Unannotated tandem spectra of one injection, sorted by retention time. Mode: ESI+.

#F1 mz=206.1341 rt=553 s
# Very strong, 70-100%
188.130
# Strong, 30-70%
170.119
# Medium, 10-30%
76.074,102.053,147.050,179.133
# Weak, 0-10%
95.048,188.102

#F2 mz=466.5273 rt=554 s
# Very strong, 70-100%
80.948,124.083,230.128,245.229,267.031
# Strong, 30-70%
186.023,190.906,217.068,224.058,423.820

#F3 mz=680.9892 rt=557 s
# Very strong, 70-100%
173.157,228.103,435.338,680.999
# Strong, 30-70%
176.168,286.075,297.270,409.280,677.935,678.408

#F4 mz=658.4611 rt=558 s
# Very strong, 70-100%
115.111,173.154
# Strong, 30-70%
117.090,231.194
# Medium, 10-30%
81.031,116.113,174.156,214.152,233.172,301.236

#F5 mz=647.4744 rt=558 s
# Very strong, 70-100%
115.112,117.091
# Strong, 30-70%
173.154,175.134
# Medium, 10-30%
116.119,175.165,210.113,231.193,331.040,645.478

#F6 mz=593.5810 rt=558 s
# Very strong, 70-100%
310.312
# Medium, 10-30%
229.121,309.325,327.330,549.223
# Weak, 0-10%
173.155,176.113,202.045,213.020,559.576

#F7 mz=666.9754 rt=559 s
# Very strong, 70-100%
115.111,173.156,233.168
# Strong, 30-70%
214.153,228.126,231.198,272.194,311.292,658.959,659.480

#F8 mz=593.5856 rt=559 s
# Very strong, 70-100%
310.310
# Medium, 10-30%
311.314,327.339
# Weak, 0-10%
150.138,156.135,169.084,195.145,286.077,298.099,528.956

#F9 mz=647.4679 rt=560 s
# Very strong, 70-100%
173.154
# Strong, 30-70%
115.110,117.090,175.133,228.123,233.176
# Medium, 10-30%
157.122,172.107,177.146,291.218

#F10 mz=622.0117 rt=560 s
# Very strong, 70-100%
316.176,386.981,546.301
# Strong, 30-70%
236.234,309.944,329.950,343.987,476.010,507.342,619.416

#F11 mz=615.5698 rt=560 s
# Very strong, 70-100%
196.865,244.003,331.175,591.420
# Strong, 30-70%
188.029,208.935,265.013,357.134,553.640,613.512

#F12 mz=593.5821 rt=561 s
# Very strong, 70-100%
310.307
# Strong, 30-70%
311.313
# Medium, 10-30%
309.327,327.338,331.137
# Weak, 0-10%
240.099,327.367,361.965,590.407,591.618

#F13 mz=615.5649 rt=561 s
# Very strong, 70-100%
190.095,228.122,250.159,257.709,283.262,376.093,391.802,495.177,533.983
# Strong, 30-70%
332.217

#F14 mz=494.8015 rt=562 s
# Very strong, 70-100%
489.811
# Strong, 30-70%
228.120,318.791
# Medium, 10-30%
273.803,277.814,298.340,363.794,453.782,471.806,494.795

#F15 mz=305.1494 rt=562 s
# Very strong, 70-100%
236.897,281.909
# Strong, 30-70%
111.119,138.909,149.130,165.043,169.103,231.020,262.838,302.936

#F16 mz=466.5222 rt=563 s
# Very strong, 70-100%
217.146,228.120,230.009
# Strong, 30-70%
193.884,212.055,212.201,298.052,401.810,451.787
# Medium, 10-30%
337.978

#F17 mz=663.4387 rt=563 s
# Very strong, 70-100%
383.142,495.266,551.325
# Strong, 30-70%
439.203,440.208,496.269,607.392,608.396
# Medium, 10-30%
497.281,552.346

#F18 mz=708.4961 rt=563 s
# Very strong, 70-100%
327.078,439.204,495.268,551.332,607.389,663.455
# Strong, 30-70%
383.140,496.274,552.337,705.839

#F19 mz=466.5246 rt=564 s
# Very strong, 70-100%
104.963,107.968,244.048,404.939,463.311
# Strong, 30-70%
226.202,306.824,385.301,423.955,427.140

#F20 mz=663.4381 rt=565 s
# Very strong, 70-100%
495.266
# Strong, 30-70%
383.142,439.203,551.326,607.392,608.388
# Medium, 10-30%
311.294,384.138,496.261,646.658

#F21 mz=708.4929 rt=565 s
# Very strong, 70-100%
439.200,495.266,608.413
# Strong, 30-70%
383.138,440.202,551.331,607.387,663.449,664.465
# Medium, 10-30%
327.070

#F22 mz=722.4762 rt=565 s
# Very strong, 70-100%
663.452
# Strong, 30-70%
439.210,551.326,607.398,664.457,685.459
# Medium, 10-30%
383.140,440.200,495.272,496.267

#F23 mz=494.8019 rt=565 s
# Very strong, 70-100%
489.801
# Strong, 30-70%
228.117,228.789,246.812,270.308,274.797,318.792,471.785
# Medium, 10-30%
309.321,487.812

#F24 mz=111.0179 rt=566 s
# Very strong, 70-100%
106.017,111.019

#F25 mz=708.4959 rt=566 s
# Very strong, 70-100%
551.329,663.452,664.465
# Strong, 30-70%
173.152,327.092,439.198,621.422,663.508,665.466,705.537

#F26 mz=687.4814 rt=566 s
# Very strong, 70-100%
115.112,173.154
# Strong, 30-70%
214.156,233.175,680.460,685.434
# Medium, 10-30%
244.161,279.122,291.225,503.365

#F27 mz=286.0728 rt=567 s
# Very strong, 70-100%
228.123,261.896
# Medium, 10-30%
170.150,171.068,192.871,216.888,229.109,243.882,245.877,264.889

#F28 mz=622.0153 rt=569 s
# Very strong, 70-100%
228.120,255.942,262.941,277.254,455.991
# Strong, 30-70%
125.088,229.924,251.238,272.943,394.122

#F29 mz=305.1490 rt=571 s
# Very strong, 70-100%
234.102
# Strong, 30-70%
80.949,218.898,263.868,299.903
# Medium, 10-30%
284.148

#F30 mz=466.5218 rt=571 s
# Very strong, 70-100%
191.032,220.058,262.071
# Strong, 30-70%
107.967,207.210,228.124,278.059,298.031,362.097,447.012

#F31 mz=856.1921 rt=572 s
# Very strong, 70-100%
355.073,357.075,358.076,371.097,373.110,374.098,447.112,853.238
# Strong, 30-70%
225.058,281.052

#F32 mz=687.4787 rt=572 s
# Very strong, 70-100%
115.111,173.151
# Strong, 30-70%
231.198,233.174
# Medium, 10-30%
101.096,175.134,214.156,291.220,301.218,369.264

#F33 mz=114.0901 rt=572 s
# Very strong, 70-100%
114.088
# Strong, 30-70%
93.962

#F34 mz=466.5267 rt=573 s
# Very strong, 70-100%
214.255,298.344
# Strong, 30-70%
116.990,161.082,184.890,214.040,322.010,333.072,384.966,464.436

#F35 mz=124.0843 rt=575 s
# Very strong, 70-100%
124.087
# Weak, 0-10%
115.962,116.970

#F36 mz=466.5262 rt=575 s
# Very strong, 70-100%
228.123,229.121,274.951,289.008,404.987
# Strong, 30-70%
113.132,181.153,263.987,358.008,368.953

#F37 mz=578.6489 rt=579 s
# Very strong, 70-100%
107.965,229.126,326.381,408.162
# Strong, 30-70%
98.984,298.365,313.314,576.383,576.479,577.048

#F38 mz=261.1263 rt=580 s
# Very strong, 70-100%
169.062,180.104,210.879,217.157,218.128,239.884
# Strong, 30-70%
220.121,243.985,259.164
# Medium, 10-30%
215.896

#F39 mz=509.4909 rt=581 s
# Very strong, 70-100%
253.261,254.250
# Strong, 30-70%
172.047,251.812,262.040,265.194,281.296,469.390,470.981,494.466

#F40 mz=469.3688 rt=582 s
# Very strong, 70-100%
466.530,467.551
# Strong, 30-70%
314.948,469.375
# Medium, 10-30%
298.079,384.166,394.272,406.978,425.180,461.138

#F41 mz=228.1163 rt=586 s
# Very strong, 70-100%
228.119
# Medium, 10-30%
186.977
# Weak, 0-10%
114.983,129.971,145.949,163.979,211.124

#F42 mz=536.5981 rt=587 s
# Very strong, 70-100%
318.791,489.808
# Strong, 30-70%
228.121,262.856,282.276,299.348,319.798,408.786,426.803,453.776

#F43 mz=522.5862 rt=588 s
# Very strong, 70-100%
185.010,223.061,223.896,270.313,298.345,306.860,320.020
# Strong, 30-70%
263.041,438.954,477.286

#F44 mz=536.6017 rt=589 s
# Very strong, 70-100%
489.807
# Strong, 30-70%
274.808,318.797,381.799,471.802
# Medium, 10-30%
262.853,273.798,282.276,282.298,426.792

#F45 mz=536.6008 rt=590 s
# Very strong, 70-100%
282.280,489.806
# Strong, 30-70%
285.342,290.803,318.792,408.785,471.809,472.799,489.843
# Medium, 10-30%
453.783

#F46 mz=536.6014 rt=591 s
# Very strong, 70-100%
282.281,453.776,489.805
# Strong, 30-70%
283.280,298.342,318.792,426.799,471.791
# Medium, 10-30%
273.794,288.067

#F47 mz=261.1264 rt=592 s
# Very strong, 70-100%
261.130
# Medium, 10-30%
80.946,203.864,216.038,233.130
# Weak, 0-10%
169.962,202.868,221.149

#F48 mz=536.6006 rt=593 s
# Very strong, 70-100%
489.808
# Strong, 30-70%
228.123,318.786,319.792,363.789,408.791,471.795,490.812
# Medium, 10-30%
453.793,487.821

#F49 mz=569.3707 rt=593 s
# Very strong, 70-100%
249.103,566.654
# Strong, 30-70%
228.072,228.120,264.041,279.229,441.220,457.258,567.290,567.634

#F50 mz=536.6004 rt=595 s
# Very strong, 70-100%
228.116,318.788,408.791,489.805
# Strong, 30-70%
264.266,274.796,284.332,363.803,453.781,471.790

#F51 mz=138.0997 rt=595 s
# Very strong, 70-100%
138.103
# Medium, 10-30%
80.940,133.933

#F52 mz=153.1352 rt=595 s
# Very strong, 70-100%
153.138
# Weak, 0-10%
133.933

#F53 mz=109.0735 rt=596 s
# Very strong, 70-100%
109.077
# Medium, 10-30%
108.083

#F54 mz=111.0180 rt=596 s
# Very strong, 70-100%
106.014
# Strong, 30-70%
111.019

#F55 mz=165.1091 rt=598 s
# Very strong, 70-100%
148.084
# Strong, 30-70%
84.064,107.058,124.960,125.085
# Medium, 10-30%
122.967,147.093

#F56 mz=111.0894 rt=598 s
# Very strong, 70-100%
111.092
# Medium, 10-30%
100.015
# Weak, 0-10%
82.997,87.000,88.005,91.009,97.011,98.960,99.014,100.957

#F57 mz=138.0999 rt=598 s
# Very strong, 70-100%
138.103
# Weak, 0-10%
84.078,95.059,96.897,97.079,99.951,111.965,114.949,116.970

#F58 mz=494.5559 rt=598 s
# Very strong, 70-100%
298.347
# Strong, 30-70%
80.947,263.813,276.846,286.803,290.802,297.874,304.896,318.795,453.793

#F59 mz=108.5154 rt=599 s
# Very strong, 70-100%
87.005,98.012
# Strong, 30-70%
82.997
# Medium, 10-30%
76.999,77.998,81.937,88.952,89.010,96.007,99.946

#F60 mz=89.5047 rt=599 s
# Very strong, 70-100%
87.004
# Medium, 10-30%
77.998,88.004
# Weak, 0-10%
82.997,83.998

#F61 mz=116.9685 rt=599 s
# Very strong, 70-100%
116.971
# Medium, 10-30%
74.934,97.958,115.028

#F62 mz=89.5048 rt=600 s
# Very strong, 70-100%
87.004
# Medium, 10-30%
77.999,88.004
# Weak, 0-10%
78.998,82.996

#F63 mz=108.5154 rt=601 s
# Very strong, 70-100%
87.002
# Strong, 30-70%
96.008
# Medium, 10-30%
77.996,86.004,89.009,90.945,93.958,99.944
# Weak, 0-10%
98.011,100.908

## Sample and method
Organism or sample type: Homo sapiens
Acquired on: maXis
Preparation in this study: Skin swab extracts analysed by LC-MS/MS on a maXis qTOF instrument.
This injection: material: skin swab extract
Project: skin swabs
Tags: skin swabs, lesions
